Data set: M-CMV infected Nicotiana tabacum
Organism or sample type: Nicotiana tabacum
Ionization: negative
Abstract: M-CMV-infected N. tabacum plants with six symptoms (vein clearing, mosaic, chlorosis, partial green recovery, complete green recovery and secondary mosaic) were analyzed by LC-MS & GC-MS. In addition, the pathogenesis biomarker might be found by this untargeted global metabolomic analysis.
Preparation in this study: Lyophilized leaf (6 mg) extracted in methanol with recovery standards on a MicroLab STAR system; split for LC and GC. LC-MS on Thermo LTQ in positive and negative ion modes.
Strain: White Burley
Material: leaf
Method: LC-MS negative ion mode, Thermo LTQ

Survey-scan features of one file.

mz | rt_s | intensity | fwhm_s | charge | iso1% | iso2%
191.0 | 33 | 1.1e6 | 2 | 1 | 6 | -
391.0 | 33 | 1.0e4 | 3 | - | - | -
382.7 | 33 | 9.2e3 | 2 | 1 | 11 | -
95.1 | 34 | 6.2e4 | 5 | - | - | -
173.1 | 34 | 4.1e4 | 2 | 1 | 7 | -
288.9 | 35 | 5.3e4 | 3 | 1 | 8 | -
266.2 | 35 | 1.3e4 | 3 | - | - | -
132.9 | 36 | 3.5e6 | 3 | 1 | 3 | -
194.8 | 36 | 2.3e5 | 3 | - | - | -
266.8 | 36 | 6.5e4 | 2 | 1 | 11 | -
275.0 | 36 | 5.2e4 | 3 | 1 | 12 | -
196.9 | 36 | 2.3e4 | 3 | - | - | -
274.1 | 36 | 1.7e4 | 3 | - | - | -
392.9 | 36 | 1.0e4 | 3 | - | - | -
88.4 | 36 | 6.6e3 | 3 | - | - | -
454.7 | 36 | 6.5e3 | 2 | - | - | -
117.1 | 36 | 1.2e5 | 2 | 1 | 6 | -
230.9 | 36 | 9.2e4 | 2 | - | - | -
145.0 | 36 | 7.7e4 | 2 | - | - | -
115.1 | 36 | 6.8e4 | 3 | 1 | 6 | -
103.1 | 36 | 5.7e4 | 2 | - | - | -
357.0 | 36 | 3.2e4 | 2 | 1 | 8 | 12
259.1 | 36 | 3.0e4 | 3 | 1 | 8 | -
292.8 | 36 | 1.3e4 | 2 | - | - | -
207.0 | 36 | 1.2e4 | 2 | - | - | -
101.2 | 36 | 1.2e4 | 2 | - | - | -
305.0 | 36 | 1.2e4 | 2 | - | - | -
398.1 | 36 | 5.9e3 | 2 | - | - | -
146.0 | 37 | 2.9e5 | 2 | 1 | 11 | 1
132.2 | 37 | 1.9e5 | 1 | - | - | -
203.0 | 37 | 1.9e4 | 3 | - | - | -
306.9 | 37 | 1.6e4 | 2 | 1 | 27 | -
333.1 | 37 | 1.6e4 | 2 | - | - | -
277.1 | 37 | 9.2e3 | 1 | - | - | -
273.0 | 37 | 7.4e3 | 2 | - | - | -
135.0 | 37 | 5.5e5 | 2 | 1 | 6 | 3
97.0 | 37 | 2.9e5 | 3 | 1 | 3 | 23
209.0 | 37 | 1.7e5 | 2 | 1 | 6 | 6
192.1 | 37 | 6.7e4 | 2 | - | - | -
105.1 | 37 | 3.2e4 | 2 | - | - | -
